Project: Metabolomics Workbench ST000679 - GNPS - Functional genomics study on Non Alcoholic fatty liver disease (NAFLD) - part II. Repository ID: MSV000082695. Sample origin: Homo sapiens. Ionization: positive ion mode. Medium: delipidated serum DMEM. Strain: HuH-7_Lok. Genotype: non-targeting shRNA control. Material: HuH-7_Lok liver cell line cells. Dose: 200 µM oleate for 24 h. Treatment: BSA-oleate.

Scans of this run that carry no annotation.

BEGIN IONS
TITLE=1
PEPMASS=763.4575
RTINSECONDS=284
143.117 27
143.154 88
184.073 23
311.259 24
312.259 20
337.276 23
338.277 23
340.296 5
604.506 14
621.311 5
643.298 7
703.297 33
721.323 5
722.262 4
728.482 4
745.511 6
745.545 18
746.498 17
746.527 5
763.451 100
END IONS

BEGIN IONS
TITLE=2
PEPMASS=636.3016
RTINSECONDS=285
184.072 61
239.246 35
495.417 62
495.448 50
509.194 13
521.458 26
565.252 100
619.299 14
619.322 28
621.294 98
621.333 28
END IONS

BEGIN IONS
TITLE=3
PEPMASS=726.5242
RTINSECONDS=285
184.072 37
341.310 6
585.488 17
643.301 5
644.293 100
667.459 4
685.235 33
END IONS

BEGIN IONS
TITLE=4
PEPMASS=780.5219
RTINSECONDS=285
184.074 3
385.272 5
621.477 3
639.496 36
680.431 2
719.268 2
720.283 44
762.492 2
762.526 3
780.519 100
END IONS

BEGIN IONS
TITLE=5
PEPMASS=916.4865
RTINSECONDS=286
509.184 7
565.248 9
621.311 100
638.336 41
END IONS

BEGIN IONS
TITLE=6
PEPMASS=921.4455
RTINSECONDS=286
301.141 17
643.294 100
921.448 66
END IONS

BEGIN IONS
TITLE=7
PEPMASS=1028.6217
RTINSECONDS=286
509.186 5
565.246 7
621.312 100
638.335 39
1028.617 20
END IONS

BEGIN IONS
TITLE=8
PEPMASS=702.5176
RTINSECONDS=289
184.073 23
223.063 2
267.000 2
281.052 2
297.082 1
341.018 3
355.071 7
371.102 7
429.090 5
445.121 5
643.296 2
644.299 2
667.178 2
702.509 100
END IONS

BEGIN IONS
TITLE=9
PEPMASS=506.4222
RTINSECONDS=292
88.113 81
339.327 4
465.333 4
489.318 13
506.421 100
END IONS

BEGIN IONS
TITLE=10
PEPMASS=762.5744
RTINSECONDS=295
184.074 11
285.239 1
309.244 18
311.256 4
335.262 1
337.273 3
339.288 25
363.289 1
508.347 1
577.512 1
603.527 1
621.480 1
621.510 1
621.548 2
727.499 3
744.540 3
744.575 1
745.508 12
762.564 100
END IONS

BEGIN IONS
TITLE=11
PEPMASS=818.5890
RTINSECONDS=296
184.073 10
219.175 1
341.307 2
477.367 1
508.249 1
577.284 1
633.318 1
633.341 1
641.512 2
659.517 1
677.483 1
677.546 1
688.452 1
688.466 1
689.395 1
738.544 2
742.532 1
759.427 1
760.552 1
782.546 1
784.590 4
800.574 11
818.581 100
END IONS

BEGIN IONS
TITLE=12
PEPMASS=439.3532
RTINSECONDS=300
59.062 6
88.117 1
132.085 3
398.289 3
422.319 6
439.359 100
END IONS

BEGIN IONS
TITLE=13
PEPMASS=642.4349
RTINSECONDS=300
105.069 19
119.087 7
301.143 5
385.302 14
505.350 16
507.408 7
519.338 12
582.307 7
589.479 15
625.405 98
625.428 36
625.466 10
642.438 100
END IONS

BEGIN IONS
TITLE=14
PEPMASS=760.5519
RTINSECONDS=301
184.073 14
601.522 27
619.522 5
702.509 41
742.536 23
760.558 100
END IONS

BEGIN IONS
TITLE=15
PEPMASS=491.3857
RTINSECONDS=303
59.061 20
100.116 2
101.069 3
101.114 8
213.138 2
362.198 5
491.385 100
END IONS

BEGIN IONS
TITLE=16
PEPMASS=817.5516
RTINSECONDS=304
163.113 2
184.072 3
219.174 9
364.182 2
433.223 1
470.227 4
503.302 2
505.230 3
526.291 4
576.271 2
582.358 1
632.339 5
658.481 2
675.538 1
676.526 1
688.395 25
697.523 3
713.496 3
744.453 12
757.521 3
757.550 1
783.577 3
799.545 2
799.569 2
800.505 2
800.536 3
800.562 2
817.549 100
END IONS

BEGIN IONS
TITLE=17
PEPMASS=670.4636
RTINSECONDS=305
119.085 15
135.079 8
239.238 21
385.292 41
385.315 5
397.267 10
490.457 6
501.370 48
519.375 66
617.531 7
652.524 8
653.437 100
653.506 5
653.531 5
END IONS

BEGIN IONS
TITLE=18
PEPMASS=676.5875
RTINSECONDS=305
124.999 5
184.073 100
185.076 39
658.538 10
674.393 5
END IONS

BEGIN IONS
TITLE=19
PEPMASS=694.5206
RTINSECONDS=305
184.074 2
236.234 1
280.266 1
302.142 1
407.249 1
414.272 1
448.785 2
474.471 5
492.478 5
579.534 14
610.395 1
624.418 1
654.433 1
664.967 2
664.991 4
692.288 1
694.519 100
END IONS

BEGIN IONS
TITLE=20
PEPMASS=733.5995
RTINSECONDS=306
184.073 23
675.546 100
733.596 24
END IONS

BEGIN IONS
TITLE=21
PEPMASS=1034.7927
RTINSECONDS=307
514.459 4
638.454 18
697.528 100
698.530 11
1034.797 62
END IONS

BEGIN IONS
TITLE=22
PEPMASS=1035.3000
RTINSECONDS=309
514.463 6
638.452 18
639.460 6
697.525 100
698.530 53
END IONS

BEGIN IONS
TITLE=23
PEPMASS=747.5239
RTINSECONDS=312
184.073 6
311.259 35
313.275 3
337.271 2
339.290 38
575.505 3
729.517 4
747.533 100
END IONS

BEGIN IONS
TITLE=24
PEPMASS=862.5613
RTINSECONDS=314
184.073 7
361.273 47
363.292 28
385.274 24
387.290 46
673.519 4
804.613 71
809.512 6
827.513 8
827.552 5
845.535 30
862.566 100
END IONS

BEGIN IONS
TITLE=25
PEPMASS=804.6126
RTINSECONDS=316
184.073 12
339.291 2
340.293 2
386.278 1
413.263 3
414.273 3
663.499 2
704.534 1
746.529 1
761.481 1
768.546 1
786.537 1
786.595 4
786.626 2
804.613 100
END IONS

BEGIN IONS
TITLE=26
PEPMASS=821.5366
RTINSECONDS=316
184.073 7
219.172 2
339.291 50
363.288 2
385.274 29
704.522 7
723.555 10
762.474 3
762.510 3
763.574 2
787.663 2
803.517 10
804.514 5
821.543 100
END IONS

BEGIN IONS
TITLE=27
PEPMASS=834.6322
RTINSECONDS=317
184.073 8
649.524 10
776.586 100
END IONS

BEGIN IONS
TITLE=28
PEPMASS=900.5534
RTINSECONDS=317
623.506 100
883.534 17
900.564 36
END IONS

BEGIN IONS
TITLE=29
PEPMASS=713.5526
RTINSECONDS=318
124.999 1
146.982 1
184.072 21
341.305 2
522.480 2
524.470 2
524.491 1
530.482 1
543.417 1
572.476 1
641.464 2
653.466 1
654.415 2
654.477 3
667.432 2
695.556 3
699.552 5
700.511 1
700.551 5
701.544 3
702.265 2
704.530 20
705.523 18
713.557 100
END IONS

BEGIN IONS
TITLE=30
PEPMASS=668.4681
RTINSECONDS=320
133.094 2
159.077 2
203.174 3
210.220 1
215.150 2
223.205 2
231.084 1
253.124 4
308.197 11
361.274 27
483.203 2
527.448 13
539.260 6
595.322 22
615.477 2
615.505 3
650.461 2
651.381 22
651.533 1
668.466 100
END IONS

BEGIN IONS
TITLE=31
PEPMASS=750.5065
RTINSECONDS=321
146.983 1
184.072 5
496.337 1
545.456 2
567.442 11
691.429 10
692.522 17
704.511 1
750.510 100
END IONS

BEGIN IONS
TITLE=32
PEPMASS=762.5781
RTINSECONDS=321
184.073 15
704.523 100
762.574 28
END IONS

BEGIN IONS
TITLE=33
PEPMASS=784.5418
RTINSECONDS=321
313.276 3
599.503 54
625.523 13
643.533 12
699.539 2
726.507 4
766.540 23
767.425 3
784.537 100
END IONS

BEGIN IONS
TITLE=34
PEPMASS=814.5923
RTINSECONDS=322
184.073 6
337.275 6
339.289 100
361.275 76
363.289 6
625.522 5
756.551 6
779.525 13
796.593 5
797.536 44
END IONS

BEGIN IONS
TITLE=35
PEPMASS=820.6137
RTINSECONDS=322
184.072 13
340.294 1
361.275 1
385.269 1
459.238 1
459.258 1
460.244 2
481.230 3
482.239 2
563.344 1
577.525 1
635.484 1
637.479 2
662.441 1
676.455 1
679.576 1
738.485 1
738.529 1
760.468 1
761.476 1
762.547 2
762.576 3
785.486 1
786.602 3
786.643 1
802.596 5
802.632 1
820.602 100
END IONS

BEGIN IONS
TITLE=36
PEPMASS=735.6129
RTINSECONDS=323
184.073 24
339.291 11
340.292 13
549.490 13
550.489 98
576.502 4
677.560 100
END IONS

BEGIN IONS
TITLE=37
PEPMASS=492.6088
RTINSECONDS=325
59.062 8
89.057 10
100.110 6
101.111 8
102.128 100
149.019 8
195.119 20
195.130 21
264.261 20
335.269 15
419.226 17
447.345 22
457.188 20
474.451 13
END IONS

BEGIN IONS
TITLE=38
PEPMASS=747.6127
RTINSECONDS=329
184.074 21
575.506 9
689.563 100
747.609 20
END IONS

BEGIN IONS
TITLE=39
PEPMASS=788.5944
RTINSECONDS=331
184.073 13
730.541 100
788.592 25
END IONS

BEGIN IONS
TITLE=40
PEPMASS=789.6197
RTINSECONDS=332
184.073 13
730.539 10
731.544 100
END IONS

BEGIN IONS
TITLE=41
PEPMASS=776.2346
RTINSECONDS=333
184.074 28
267.000 7
281.053 10
297.084 4
341.019 9
355.072 22
371.104 20
429.092 14
445.124 14
503.107 10
593.455 14
717.450 17
718.539 100
730.537 36
731.545 5
741.205 7
776.231 71
END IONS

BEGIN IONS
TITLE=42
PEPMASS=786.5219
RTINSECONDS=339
184.073 5
601.519 100
645.492 18
END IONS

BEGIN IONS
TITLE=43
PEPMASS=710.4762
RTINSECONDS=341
164.009 3
341.297 1
547.480 7
569.455 22
569.495 2
587.464 1
651.442 2
651.510 3
667.419 2
667.444 7
667.463 1
693.537 1
703.579 1
710.480 100
END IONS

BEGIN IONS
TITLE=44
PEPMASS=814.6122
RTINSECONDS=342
184.073 12
756.556 100
814.604 30
END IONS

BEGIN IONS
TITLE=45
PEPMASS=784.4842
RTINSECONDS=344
184.073 37
185.076 9
186.077 9
219.176 12
313.274 7
341.306 6
599.502 100
625.513 25
643.470 21
643.525 53
741.427 5
741.456 13
766.542 30
784.485 95
END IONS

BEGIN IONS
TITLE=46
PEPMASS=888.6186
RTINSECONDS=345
184.072 8
628.540 13
830.567 100
888.625 34
END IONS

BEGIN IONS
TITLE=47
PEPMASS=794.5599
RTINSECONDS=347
184.074 7
339.290 37
340.292 60
341.297 31
605.537 3
759.554 7
777.557 31
794.568 100
END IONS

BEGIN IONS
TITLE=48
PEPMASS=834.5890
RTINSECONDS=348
184.072 10
563.365 2
647.440 1
649.522 31
675.479 4
676.459 2
703.578 5
704.475 2
720.476 1
834.580 100
END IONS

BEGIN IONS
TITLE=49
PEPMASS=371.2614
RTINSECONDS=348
118.920 13
162.946 51
222.016 26
264.269 38
362.259 100
END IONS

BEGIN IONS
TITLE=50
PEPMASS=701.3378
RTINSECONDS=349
184.073 17
559.472 5
559.485 5
560.479 100
END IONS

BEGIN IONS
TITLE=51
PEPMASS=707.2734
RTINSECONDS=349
184.073 100
185.076 27
705.287 4
END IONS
